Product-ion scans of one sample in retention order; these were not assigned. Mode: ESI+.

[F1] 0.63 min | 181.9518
77.039 8
81.043 8
82.052 7
83.060 25
91.056 5
93.044 18
95.046 9
110.070 100
119.053 10
136.076 7
141.058 8
147.040 6

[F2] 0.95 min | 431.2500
86.098 8
87.098 9
101.067 7
132.127 7
144.079 12
146.059 6
152.098 7
169.137 5
171.099 9
186.131 6
187.141 17
188.081 10
197.124 8
199.106 8
203.106 7
215.138 10
216.084 7
217.119 100
245.127 8
260.201 7
262.117 7
267.031 7
269.108 5
274.150 7
300.153 5
314.126 6
332.153 8
342.142 9

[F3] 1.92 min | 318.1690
70.062 20
84.082 16
120.086 21
130.074 22
139.051 11
140.075 9
147.114 14
153.105 26
154.098 18
160.077 11
162.075 11
173.131 21
181.093 21
186.090 10
199.120 11
217.130 14
218.131 10
227.117 36
228.120 18
244.169 29
245.174 11
254.129 12
255.113 27
267.111 9
283.112 11
300.170 100
301.171 21
314.137 14

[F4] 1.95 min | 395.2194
70.066 16
110.075 33
155.094 40
156.094 18
167.108 8
168.094 9
176.085 10
181.095 16
183.145 14
199.110 11
208.113 11
211.142 9
213.122 8
217.117 52
235.115 13
248.106 9
249.101 15
266.124 100
267.137 18
296.167 12
297.167 8
314.171 19
327.156 10
328.158 11
345.167 16
346.159 13
358.063 9
363.178 20

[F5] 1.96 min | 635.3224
125.075 15
147.118 12
153.102 16
215.138 11
229.155 14
244.162 89
245.095 62
246.133 12
254.126 13
259.092 16
267.114 13
301.147 12
310.149 25
328.167 100
329.165 15
341.190 15
343.169 12
391.241 40
392.162 26
401.215 12
415.707 14
420.151 12
477.192 24
483.590 17
518.265 14
571.323 18
572.328 14
617.324 12

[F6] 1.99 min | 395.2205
70.068 14
98.059 9
110.072 98
120.084 10
155.094 54
156.091 11
164.085 9
166.064 10
183.154 16
199.110 9
209.097 10
217.120 46
221.111 10
226.119 12
235.115 12
249.095 45
250.103 12
266.123 100
267.136 10
286.146 10
300.145 13
314.170 14
323.183 10
328.131 15
339.208 19
345.171 9
346.157 12
363.167 18

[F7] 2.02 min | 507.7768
110.070 22
155.093 39
181.096 15
191.080 17
208.109 32
213.125 18
217.120 99
218.123 25
235.119 20
237.120 26
246.119 15
266.126 27
267.128 17
272.149 11
286.142 14
300.144 11
314.169 100
327.153 14
328.175 22
345.167 37
346.158 24
363.176 38
364.182 18
473.230 15
474.214 36
475.211 17
476.262 12
491.230 22

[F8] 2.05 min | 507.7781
110.072 22
155.095 25
180.112 12
181.099 11
191.083 17
208.113 24
217.119 100
218.126 14
235.120 32
246.119 10
249.103 11
266.126 49
286.142 16
314.172 62
315.175 14
318.156 11
327.153 10
328.693 21
337.191 9
345.166 33
346.154 29
363.175 28
448.264 14
473.224 18
474.208 38
475.216 18
476.269 12
491.230 17

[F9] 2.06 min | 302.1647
70.065 76
72.082 22
84.040 17
86.096 15
91.054 13
98.059 16
110.076 11
116.067 11
130.046 24
136.074 39
137.078 13
138.076 10
147.079 63
151.039 13
152.081 24
159.094 20
166.100 18
169.136 100
171.074 15
180.128 12
197.127 80
198.135 18
199.142 14
220.103 11
224.083 12
227.102 51
233.127 90
244.128 28

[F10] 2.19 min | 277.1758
70.065 48
72.081 13
84.047 14
86.094 20
100.076 8
115.086 18
125.080 9
126.052 8
130.051 32
141.133 9
147.076 28
148.077 14
169.133 52
170.136 10
176.020 8
179.128 8
183.148 54
193.131 7
194.120 10
197.126 12
199.108 14
211.144 100
212.152 13
227.105 28
228.109 10
239.136 8
244.129 29
264.206 24

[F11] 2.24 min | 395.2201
70.068 42
110.071 56
123.057 16
141.065 17
155.090 40
156.142 13
169.063 39
183.147 29
184.154 14
201.122 19
208.110 12
211.148 16
217.115 52
229.161 21
244.180 12
249.099 22
250.102 21
261.097 13
266.125 100
272.118 14
285.094 17
299.072 13
314.172 22
319.049 12
321.190 14
322.171 15
360.674 14
365.203 13

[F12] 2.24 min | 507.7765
70.065 28
155.097 20
163.081 16
181.093 16
183.148 25
191.080 30
199.144 31
207.122 20
208.111 48
215.134 26
217.119 65
235.131 17
244.163 30
257.128 20
265.150 16
266.124 71
267.115 22
272.142 26
312.193 18
314.173 100
315.174 19
320.177 18
328.164 18
345.171 20
346.154 20
363.173 30
446.212 17
474.220 28

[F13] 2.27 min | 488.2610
70.062 10
120.081 36
121.085 7
136.073 7
140.143 10
147.077 19
148.085 5
151.125 8
183.146 11
193.126 5
201.139 5
202.131 6
211.147 13
212.137 5
217.133 96
218.134 8
227.111 14
233.130 10
242.142 6
244.130 100
245.125 55
246.126 14
261.124 12
276.138 6
279.135 6
341.183 83
342.180 22
343.181 6

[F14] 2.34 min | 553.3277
70.065 11
136.076 5
147.076 10
167.083 6
183.149 12
184.107 7
197.128 7
199.181 5
211.145 15
212.104 33
213.099 5
227.099 6
229.156 62
230.115 100
231.121 11
244.130 24
245.121 12
248.134 4
283.139 5
308.150 5
309.148 12
325.195 13
326.190 9
329.181 9
337.162 8
343.199 12
440.254 10
441.255 5

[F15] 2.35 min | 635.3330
126.052 4
181.096 10
183.141 10
195.103 11
209.046 5
211.145 9
217.120 47
218.130 6
227.061 6
229.154 10
230.102 4
244.126 10
245.132 8
259.078 4
263.127 7
267.121 8
269.129 5
277.082 6
314.173 100
315.178 12
341.190 22
342.188 6
391.222 5
392.169 4
419.232 9
420.216 4
465.705 5
475.189 6

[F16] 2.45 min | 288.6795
70.066 15
72.081 7
86.093 11
87.056 7
95.059 8
96.068 9
110.071 75
112.085 12
116.073 39
138.060 8
147.093 7
149.102 7
150.077 8
151.117 8
155.044 11
155.116 8
157.083 7
161.046 8
178.135 51
181.113 7
196.087 7
206.130 28
218.121 8
223.156 100
224.160 13
229.159 8
251.152 27
252.110 13

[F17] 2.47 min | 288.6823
70.028 6
70.068 18
86.099 6
93.047 5
95.059 15
98.059 5
109.075 5
110.074 100
111.075 9
112.091 5
116.072 18
126.087 6
135.089 6
138.128 6
141.869 5
151.125 5
160.069 5
177.112 5
178.135 77
179.142 7
183.177 6
196.078 6
206.133 6
223.157 91
224.160 24
245.141 7
248.129 6
251.153 15

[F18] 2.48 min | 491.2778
70.060 6
120.080 15
132.083 6
136.075 9
144.102 8
154.069 6
162.107 8
171.057 7
183.144 13
211.141 12
217.132 7
227.103 14
229.151 17
233.127 29
235.119 9
245.128 100
246.130 28
261.121 19
262.044 7
263.137 18
267.114 7
279.125 8
304.163 6
310.342 9
344.179 8
351.197 8
368.156 7
407.688 7

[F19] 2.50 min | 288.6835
70.066 10
81.045 4
83.060 6
86.096 7
93.044 5
110.072 100
111.076 7
116.071 18
178.134 92
179.136 5
206.128 9
223.156 83
224.160 7
234.121 9
251.155 14
252.149 6

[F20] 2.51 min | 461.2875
70.063 7
126.055 5
166.091 5
169.135 25
170.136 5
195.111 5
197.129 15
263.139 100
264.145 11
265.146 5
348.189 7
360.191 72
361.191 24
362.194 4

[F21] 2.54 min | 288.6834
70.063 12
95.061 9
110.071 100
111.075 5
116.071 18
138.068 4
178.134 72
179.137 5
183.144 5
190.126 5
205.144 5
206.130 6
223.153 77
251.153 22

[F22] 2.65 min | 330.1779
70.065 31
72.083 12
84.040 16
102.053 23
118.088 17
120.080 35
137.070 13
139.085 10
140.087 15
141.102 71
145.052 13
152.100 27
167.112 10
169.095 100
170.099 13
183.113 38
184.070 9
199.105 32
200.127 16
216.121 15
217.133 50
227.109 19
245.130 34
246.135 11
270.157 34
298.151 68
299.156 10
316.174 11

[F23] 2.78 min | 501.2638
70.064 11
120.079 9
136.079 14
155.081 21
156.088 4
183.150 17
204.146 5
211.146 5
213.087 26
214.094 4
217.133 14
230.115 100
231.115 5
233.130 16
239.133 4
240.169 7
245.125 11
252.135 17
261.123 10
301.195 8
302.150 5
329.185 5
337.223 17
338.219 4
365.220 11
399.203 8
408.191 7

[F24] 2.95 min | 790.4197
120.082 4
136.076 6
155.082 13
217.133 8
229.155 50
230.158 10
233.130 20
245.126 6
252.133 5
261.125 13
286.178 31
337.224 4
383.229 100
384.230 15
408.192 6
505.241 5
530.298 13
562.268 5
790.413 21

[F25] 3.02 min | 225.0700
152.050 7
171.057 5
179.060 100
180.060 12
197.074 5
207.055 44
208.060 8
225.067 11

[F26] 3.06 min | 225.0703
171.060 4
179.061 100
180.065 11
181.075 5
197.067 5
207.056 20
208.062 6

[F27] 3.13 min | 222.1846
129.046 9
130.032 4
140.045 5
149.032 8
152.051 19
166.051 6
166.116 7
170.053 5
178.029 7
179.060 100
179.871 5
197.077 14
206.156 7
207.055 41

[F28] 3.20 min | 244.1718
159.069 54
172.078 16
173.084 11
175.063 9
184.075 19
185.080 4
186.052 6
200.070 4
210.082 5
226.005 3
244.171 100

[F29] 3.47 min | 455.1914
178.088 7
228.146 13
230.143 7
247.136 6
338.133 7
353.158 9
383.102 5
393.299 7
428.275 10
436.160 7
455.190 100

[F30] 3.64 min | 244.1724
158.061 4
159.069 67
160.073 7
172.077 23
173.083 3
184.076 16
185.083 4
242.153 13
244.171 100

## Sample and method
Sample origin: Pseudomonas aeruginosa
MS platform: microTOF LC
Genotype: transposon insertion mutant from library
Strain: PA14
Extract: ethyl acetate/methanol
Study: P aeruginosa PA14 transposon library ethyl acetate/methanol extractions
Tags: proteomics
Accession: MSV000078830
